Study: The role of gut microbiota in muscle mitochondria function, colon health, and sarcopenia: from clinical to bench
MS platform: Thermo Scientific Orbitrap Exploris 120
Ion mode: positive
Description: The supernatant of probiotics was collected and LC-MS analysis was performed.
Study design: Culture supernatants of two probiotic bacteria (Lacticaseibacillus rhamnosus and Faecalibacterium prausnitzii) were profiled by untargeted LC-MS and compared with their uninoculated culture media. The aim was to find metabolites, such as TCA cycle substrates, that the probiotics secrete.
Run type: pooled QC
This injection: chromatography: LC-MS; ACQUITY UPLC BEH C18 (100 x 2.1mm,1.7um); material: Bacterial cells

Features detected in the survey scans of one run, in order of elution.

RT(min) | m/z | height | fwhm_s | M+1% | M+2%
3.81 | 444.3 | 7.8e5 | 9 | - | -
3.81 | 1031.0 | 4.9e5 | 3 | - | -
3.82 | 176.1 | 6.4e6 | 3 | - | -
3.82 | 189.1 | 5.7e6 | 3 | - | -
3.82 | 325.1 | 5.3e6 | 5 | 14 | 4
3.82 | 1019.5 | 4.1e6 | 4 | 25 | -
3.82 | 159.1 | 3.8e6 | 3 | - | -
3.82 | 1019.0 | 3.5e6 | 4 | 63 | -
3.82 | 499.3 | 2.7e6 | 3 | 22 | -
3.82 | 436.2 | 2.0e6 | 5 | - | -
3.82 | 403.2 | 1.5e6 | 3 | 25 | -
3.82 | 290.1 | 1.4e6 | 6 | - | -
3.82 | 926.5 | 1.3e6 | 4 | 34 | -
3.82 | 680.0 | 1.3e6 | 6 | - | -
3.82 | 507.2 | 1.3e6 | 3 | - | -
3.82 | 458.2 | 8.5e5 | 11 | - | -
3.82 | 299.0 | 8.3e5 | 3 | - | -
3.82 | 488.3 | 6.8e5 | 10 | - | -
3.82 | 443.7 | 6.8e5 | 5 | - | -
3.82 | 1030.5 | 6.3e5 | 5 | - | -
3.82 | 163.1 | 5.5e5 | 12 | - | -
3.82 | 729.3 | 5.0e5 | 5 | - | -
3.84 | 347.2 | 5.7e6 | 3 | - | -
3.84 | 384.2 | 2.4e6 | 3 | 19 | -
3.84 | 718.4 | 2.2e6 | 3 | 34 | -
3.84 | 767.4 | 1.6e6 | 5 | 39 | -
3.84 | 707.2 | 1.6e6 | 6 | - | -
3.84 | 145.0 | 8.9e5 | 5 | - | -
3.84 | 600.2 | 8.5e5 | 3 | - | -
3.84 | 381.1 | 7.5e5 | 10 | - | -
3.84 | 780.5 | 7.2e5 | 5 | 48 | -
3.84 | 474.3 | 6.8e5 | 4 | - | -
3.84 | 72.1 | 6.8e5 | 3 | - | -
3.84 | 85.0 | 6.7e5 | 6 | - | -
3.84 | 620.3 | 6.6e5 | 4 | 29 | -
3.84 | 302.2 | 6.5e5 | 4 | - | -
3.85 | 175.1 | 7.2e6 | 3 | - | -
3.85 | 270.2 | 4.6e6 | 5 | - | -
3.85 | 342.1 | 2.0e6 | 9 | - | -
3.85 | 435.2 | 1.8e6 | 3 | - | -
3.85 | 804.4 | 1.6e6 | 3 | 43 | -
3.85 | 198.1 | 1.5e6 | 3 | - | -
3.85 | 238.0 | 9.6e5 | 3 | - | -
3.85 | 972.4 | 8.5e5 | 3 | - | -
3.85 | 370.2 | 7.9e5 | 3 | - | -
3.85 | 837.4 | 6.6e5 | 3 | - | -
3.85 | 595.3 | 6.3e5 | 3 | - | -
3.85 | 307.1 | 6.1e5 | 3 | - | -
3.85 | 283.1 | 4.9e5 | 5 | - | -
3.86 | 489.2 | 4.3e6 | 3 | - | -
3.86 | 234.1 | 4.0e6 | 11 | - | -
3.86 | 450.3 | 2.9e6 | 5 | - | -
3.86 | 490.2 | 2.8e6 | 4 | 24 | -
3.86 | 303.2 | 2.6e6 | 3 | - | -
3.86 | 304.2 | 2.5e6 | 3 | - | -
3.86 | 252.1 | 2.4e6 | 11 | - | -
3.86 | 331.2 | 2.0e6 | 3 | - | -
3.86 | 406.1 | 2.0e6 | 3 | - | -
3.86 | 409.2 | 1.9e6 | 5 | - | -
3.86 | 203.1 | 1.8e6 | 4 | - | -
3.86 | 310.2 | 1.1e6 | 3 | - | -
3.86 | 475.2 | 9.5e5 | 4 | - | -
3.86 | 457.3 | 9.4e5 | 4 | - | -
3.86 | 652.3 | 6.1e5 | 3 | - | -
3.86 | 714.3 | 5.2e5 | 4 | - | -
3.87 | 630.3 | 4.6e6 | 9 | 36 | -
3.87 | 317.2 | 4.1e6 | 6 | - | -
3.87 | 517.3 | 4.0e6 | 4 | 28 | -
3.87 | 374.2 | 2.0e6 | 11 | - | -
3.87 | 821.4 | 1.7e6 | 7 | 46 | 18
3.87 | 529.3 | 1.6e6 | 4 | - | -
3.87 | 295.1 | 1.5e6 | 5 | - | -
3.87 | 391.2 | 1.1e6 | 5 | - | -
3.87 | 687.3 | 1.1e6 | 4 | - | -
3.87 | 698.3 | 1.0e6 | 3 | - | -
3.87 | 405.2 | 9.4e5 | 5 | - | -
3.87 | 597.8 | 8.4e5 | 3 | - | -
3.87 | 816.9 | 8.2e5 | 3 | - | -
3.87 | 551.2 | 7.3e5 | 5 | - | -
3.87 | 503.2 | 7.3e5 | 4 | - | -
3.87 | 817.4 | 7.1e5 | 4 | - | -
3.87 | 323.1 | 6.6e5 | 4 | - | -
3.87 | 400.2 | 6.6e5 | 3 | - | -
3.87 | 1054.5 | 6.6e5 | 3 | 31 | -
3.87 | 827.9 | 6.2e5 | 3 | - | -
3.87 | 828.4 | 5.3e5 | 3 | - | -
3.87 | 698.8 | 5.2e5 | 4 | - | -
3.87 | 892.4 | 4.9e5 | 4 | - | -
3.88 | 242.1 | 3.8e6 | 5 | - | -
3.88 | 290.1 | 3.4e6 | 3 | 16 | -
3.88 | 388.3 | 2.7e6 | 5 | - | -
3.88 | 431.2 | 2.5e6 | 3 | - | -
3.88 | 590.3 | 2.4e6 | 3 | 24 | -
3.88 | 590.8 | 1.4e6 | 4 | - | -
3.88 | 268.1 | 1.3e6 | 5 | - | -
3.88 | 825.4 | 1.1e6 | 5 | 43 | -
3.88 | 677.3 | 9.6e5 | 4 | 30 | -
3.88 | 482.3 | 8.6e5 | 4 | - | -
3.88 | 825.9 | 7.8e5 | 3 | - | -
3.88 | 371.2 | 7.3e5 | 5 | - | -
3.88 | 426.2 | 6.9e5 | 3 | - | -
3.88 | 240.1 | 6.6e5 | 3 | - | -
3.88 | 225.1 | 5.4e5 | 9 | - | -
3.88 | 635.1 | 4.6e5 | 3 | - | -
3.89 | 763.3 | 5.2e6 | 4 | 43 | 15
3.89 | 257.1 | 1.5e6 | 3 | - | -
3.89 | 471.3 | 1.4e6 | 4 | - | -
3.89 | 589.3 | 1.3e6 | 5 | - | -
3.89 | 414.3 | 1.0e6 | 10 | - | -
3.89 | 396.2 | 9.9e5 | 5 | - | -
3.89 | 545.3 | 8.3e5 | 5 | - | -
3.89 | 841.4 | 7.6e5 | 4 | 45 | -
3.89 | 309.1 | 7.5e5 | 3 | - | -
3.89 | 586.3 | 7.5e5 | 4 | - | -
3.89 | 205.1 | 7.4e5 | 3 | - | -
3.89 | 395.2 | 6.9e5 | 5 | - | -
3.89 | 770.4 | 6.6e5 | 5 | - | -
3.89 | 549.1 | 6.4e5 | 4 | 43 | -
3.89 | 665.3 | 6.2e5 | 3 | 29 | -
3.89 | 713.4 | 4.8e5 | 3 | - | -
3.90 | 226.1 | 3.6e6 | 3 | - | -
3.90 | 116.0 | 2.9e6 | 3 | - | -
3.90 | 74.0 | 1.7e6 | 3 | - | -
3.90 | 553.8 | 1.4e6 | 5 | - | -
3.90 | 554.3 | 9.3e5 | 5 | - | -
3.90 | 306.1 | 7.9e5 | 4 | - | -
3.90 | 582.8 | 7.6e5 | 5 | - | -
3.90 | 588.3 | 5.6e5 | 4 | - | -
3.91 | 88.0 | 6.2e6 | 3 | - | -
3.91 | 422.2 | 6.2e6 | 5 | - | -
3.91 | 562.3 | 4.8e6 | 3 | 23 | -
3.91 | 476.2 | 4.4e6 | 4 | 21 | 9
3.91 | 462.2 | 2.2e6 | 3 | - | -
3.91 | 263.2 | 2.0e6 | 4 | - | -
3.91 | 341.2 | 1.7e6 | 4 | - | -
3.91 | 390.2 | 1.4e6 | 3 | - | -
3.91 | 625.8 | 9.8e5 | 5 | - | -
3.91 | 393.1 | 9.7e5 | 3 | - | -
3.91 | 533.3 | 9.6e5 | 3 | 29 | -
3.91 | 800.4 | 9.5e5 | 3 | - | -
3.91 | 271.1 | 9.4e5 | 7 | - | -
3.91 | 289.1 | 9.3e5 | 3 | - | -
3.91 | 657.3 | 9.2e5 | 3 | 28 | -
3.91 | 646.7 | 9.1e5 | 5 | - | -
3.91 | 647.0 | 8.5e5 | 4 | - | -
3.91 | 647.3 | 8.3e5 | 9 | - | -
3.91 | 589.8 | 5.8e5 | 2 | - | -
3.91 | 720.4 | 5.6e5 | 9 | 54 | -
3.91 | 706.9 | 5.1e5 | 3 | - | -
3.91 | 445.3 | 5.0e5 | 5 | - | -
3.91 | 407.2 | 4.8e5 | 9 | - | -
3.92 | 318.1 | 6.6e6 | 3 | 14 | -
3.92 | 375.2 | 5.3e6 | 3 | - | -
3.92 | 970.0 | 3.8e6 | 5 | 34 | -
3.92 | 969.5 | 3.3e6 | 5 | 71 | 12
3.92 | 417.2 | 2.9e6 | 6 | - | -
3.92 | 343.2 | 2.9e6 | 3 | - | -
3.92 | 436.2 | 2.7e6 | 3 | 19 | -
3.92 | 220.1 | 1.9e6 | 8 | - | -
3.92 | 661.3 | 1.1e6 | 5 | 37 | -
3.92 | 259.6 | 1.1e6 | 4 | - | -
3.92 | 797.4 | 1.1e6 | 7 | 44 | 23
3.92 | 661.9 | 9.3e5 | 3 | - | -
3.92 | 1100.5 | 6.1e5 | 4 | 35 | -
3.92 | 185.1 | 5.7e5 | 4 | - | -
3.92 | 675.1 | 5.3e5 | 3 | - | -
3.92 | 1100.0 | 4.9e5 | 5 | 94 | -
3.92 | 288.2 | 4.6e5 | 5 | - | -
3.93 | 408.2 | 3.6e6 | 9 | - | -
3.93 | 333.2 | 3.5e6 | 5 | 15 | -
3.93 | 868.4 | 2.5e6 | 3 | 40 | 14
3.93 | 907.5 | 2.2e6 | 3 | 41 | -
3.93 | 629.3 | 1.7e6 | 5 | - | -
3.93 | 626.4 | 1.1e6 | 7 | - | -
3.93 | 484.2 | 1.1e6 | 4 | - | -
3.93 | 612.1 | 1.0e6 | 3 | - | -
3.93 | 648.3 | 9.4e5 | 5 | - | -
3.93 | 642.8 | 9.2e5 | 3 | - | -
3.93 | 651.3 | 6.8e5 | 4 | - | -
3.93 | 643.3 | 6.6e5 | 5 | - | -
3.93 | 574.3 | 6.6e5 | 3 | - | -
3.93 | 631.8 | 6.2e5 | 3 | - | -
3.93 | 359.2 | 5.5e5 | 5 | - | -
3.93 | 722.3 | 4.7e5 | 7 | - | -
3.93 | 311.1 | 4.7e5 | 3 | - | -
3.95 | 231.1 | 1.9e6 | 3 | - | -
3.95 | 180.1 | 1.2e6 | 5 | - | -
3.95 | 742.4 | 9.8e5 | 4 | 46 | 22
3.95 | 523.2 | 8.9e5 | 5 | - | -
3.95 | 729.3 | 8.3e5 | 6 | - | -
3.95 | 632.3 | 7.3e5 | 8 | - | -
3.95 | 72.1 | 6.1e5 | 13 | - | -
3.95 | 602.3 | 5.9e5 | 4 | - | -
3.95 | 1004.5 | 5.8e5 | 3 | 60 | -
3.95 | 890.4 | 5.7e5 | 3 | - | -
3.95 | 493.2 | 5.2e5 | 3 | - | -
3.95 | 559.3 | 4.7e5 | 5 | - | -
3.96 | 348.1 | 5.7e6 | 4 | 11 | -
3.96 | 387.2 | 2.9e6 | 3 | - | -
3.96 | 517.3 | 1.1e6 | 3 | - | -
